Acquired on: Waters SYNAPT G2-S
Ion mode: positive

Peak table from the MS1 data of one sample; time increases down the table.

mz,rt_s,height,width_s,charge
537.394,768,8.3e2,14,-
137.964,768,6.5e2,18,-
903.817,768,6.4e2,88,-
195.143,768,6.2e2,21,-
199.097,768,6.0e2,34,-
473.288,769,1.9e3,19,1
191.109,769,8.2e2,9,-
179.064,769,7.7e2,97,-
901.737,769,7.4e2,26,-
355.070,769,6.1e2,44,-
913.745,769,6.1e2,8,-
869.761,770,8.5e2,7,-
172.093,770,7.1e2,38,-
640.946,770,5.8e2,7,-
297.155,770,5.0e2,10,-
147.067,772,2.3e3,209,-
901.753,772,8.1e2,20,-
247.130,772,7.2e2,26,-
858.757,772,7.0e2,36,-
313.273,772,5.8e2,16,-
399.250,772,5.3e2,7,-
867.682,772,5.0e2,5,-
214.108,773,1.4e3,207,-
849.773,773,1.0e3,70,-
433.331,774,2.5e3,17,1
205.145,774,1.3e3,200,-
887.715,774,6.4e2,12,-
295.141,774,4.8e2,22,-
148.074,775,5.6e2,72,-
275.163,776,6.5e2,17,-
246.147,776,6.4e2,18,-
226.108,776,5.5e2,10,-
164.095,777,1.8e3,209,-
200.093,777,1.7e3,207,-
159.066,777,1.0e3,213,-
139.087,777,8.9e2,89,-
185.082,777,6.0e2,69,-
241.119,778,1.2e3,209,-
881.708,778,7.3e2,5,-
261.182,778,6.8e2,96,-
706.486,778,6.6e2,24,-
218.124,779,5.6e2,12,-
259.109,779,5.4e2,11,-
321.131,780,8.6e2,95,-
108.056,780,8.4e2,214,-
174.102,780,7.4e2,87,-
365.156,780,7.1e2,93,-
710.421,780,5.6e2,28,-
614.884,780,5.6e2,11,-
830.725,781,1.2e3,44,-
535.471,781,8.8e2,106,-
611.904,781,6.7e2,21,-
917.700,781,4.7e2,10,-
153.077,782,6.8e2,73,-
149.107,782,5.9e2,18,-
119.061,782,5.7e2,9,-
701.408,783,1.3e3,15,-
664.447,783,9.9e2,18,-
205.109,783,7.9e2,89,-
139.106,783,7.6e2,13,-
495.440,783,6.3e2,48,-
685.436,784,1.1e3,12,-
813.695,784,5.6e2,15,-
851.789,784,5.3e2,12,-
237.181,784,4.8e2,11,-
663.453,786,1.8e3,14,-
666.394,786,7.3e2,94,-
143.959,786,6.6e2,12,-
155.154,786,6.3e2,35,-
688.361,786,5.0e2,9,-
605.546,787,1.4e3,90,1
152.100,787,1.3e3,211,-
193.127,787,1.0e3,205,-
607.388,787,7.2e2,22,-
138.087,787,6.4e2,26,-
139.123,788,1.2e3,210,-
183.124,788,7.7e2,109,-
259.129,788,5.1e2,10,-
233.151,789,2.1e3,201,-
221.151,789,1.4e3,207,-
227.104,789,1.2e3,207,-
858.764,789,7.1e2,8,-
142.134,789,6.4e2,63,-
885.782,789,6.0e2,42,-
137.107,790,1.6e3,214,-
259.166,790,9.5e2,208,-
150.078,790,8.0e2,52,-
644.381,790,6.4e2,74,-
593.441,790,5.8e2,21,-
209.140,790,5.3e2,9,-
218.140,791,1.9e3,209,-
205.121,791,1.4e3,142,-
150.086,791,1.3e3,211,-
232.155,791,1.1e3,208,-
703.425,791,9.8e2,64,-
125.091,791,8.9e2,207,-
887.717,791,6.5e2,10,-
901.731,791,5.9e2,15,-
219.174,791,5.5e2,35,-
696.351,791,5.4e2,12,-
831.733,791,5.0e2,8,-
208.155,792,2.0e3,204,-
242.115,792,8.8e2,193,-
177.077,792,8.5e2,97,-
191.113,792,8.2e2,7,-
273.166,792,6.8e2,58,-
913.742,792,5.5e2,12,-
137.072,792,5.4e2,16,-
177.127,793,7.7e2,93,-
640.445,793,7.1e2,50,-
856.688,793,5.9e2,31,-
234.135,793,5.3e2,26,-
102.955,793,5.2e2,10,-
166.133,795,1.6e3,205,-
120.055,795,1.6e3,211,-
107.060,795,1.0e3,208,-
177.097,795,8.7e2,77,-
152.094,795,7.4e2,11,-
335.125,795,5.8e2,25,-
313.273,795,5.8e2,38,-
666.895,795,4.8e2,10,-
656.432,796,4.8e2,17,-
132.056,797,1.0e3,102,-
257.150,797,9.8e2,209,-
233.077,797,8.8e2,221,-
714.473,797,8.0e2,31,-
139.106,797,7.8e2,19,-
180.113,797,7.1e2,45,-
703.434,797,6.2e2,9,-
118.086,797,5.4e2,11,-
230.119,797,4.9e2,12,-
218.105,798,9.1e2,77,-
901.758,798,7.5e2,10,-
189.090,798,6.5e2,33,-
226.108,798,6.3e2,50,-
620.410,798,5.0e2,11,-
913.728,799,5.6e2,20,-
269.149,799,5.1e2,13,-
244.155,799,4.7e2,9,-
301.142,800,7.3e2,95,-
236.167,800,6.7e2,85,-
181.128,800,6.2e2,11,-
138.087,800,5.5e2,17,-
259.109,800,5.4e2,24,-
589.518,800,5.2e2,32,-
127.106,800,5.0e2,11,-
189.113,801,2.6e3,212,-
181.108,801,2.0e3,209,-
123.067,801,1.4e3,210,-
258.146,801,1.3e3,195,-
212.092,801,8.4e2,91,-
166.117,801,8.0e2,108,-
816.716,802,1.3e3,7,-
191.111,802,9.7e2,134,-
182.140,802,8.7e2,208,-
259.130,802,5.9e2,19,-
813.693,802,5.0e2,19,-
229.120,804,2.5e3,203,-
247.166,804,1.3e3,193,-
179.111,804,7.8e2,159,-
207.138,804,6.4e2,20,-
246.171,804,6.1e2,21,-
286.176,804,6.1e2,41,-
867.685,804,5.4e2,6,-
797.741,804,5.1e2,7,-
937.732,804,4.8e2,9,-
147.091,804,4.8e2,7,-
203.105,805,1.6e3,208,-
121.063,805,7.4e2,41,-
399.249,805,5.9e2,15,-
271.165,805,5.8e2,29,-
128.961,805,5.7e2,22,-
402.357,805,5.5e2,14,-
193.108,806,1.3e3,212,-
232.120,806,6.7e2,82,-
191.104,807,7.5e2,13,-
222.135,807,7.4e2,96,-
138.980,807,5.8e2,14,-
917.699,807,5.2e2,16,-
831.729,807,5.2e2,12,-
231.135,808,2.4e3,207,-
215.104,808,2.1e3,208,-
111.078,808,1.4e3,212,-
234.171,808,7.9e2,196,-
326.378,808,6.6e2,16,-
642.423,808,6.1e2,4,-
173.081,809,2.1e3,213,-
125.083,809,2.0e3,211,-
125.107,809,1.9e3,216,-
189.077,809,4.9e2,11,-
167.092,810,1.9e3,210,-
187.097,810,1.8e3,211,-
244.130,810,9.4e2,181,-
735.985,810,7.1e2,58,-
738.963,810,5.7e2,15,-
234.135,810,5.3e2,33,-
299.172,810,4.4e2,6,-
270.146,811,1.0e3,196,-
180.150,811,6.7e2,52,-
622.367,811,5.5e2,12,-
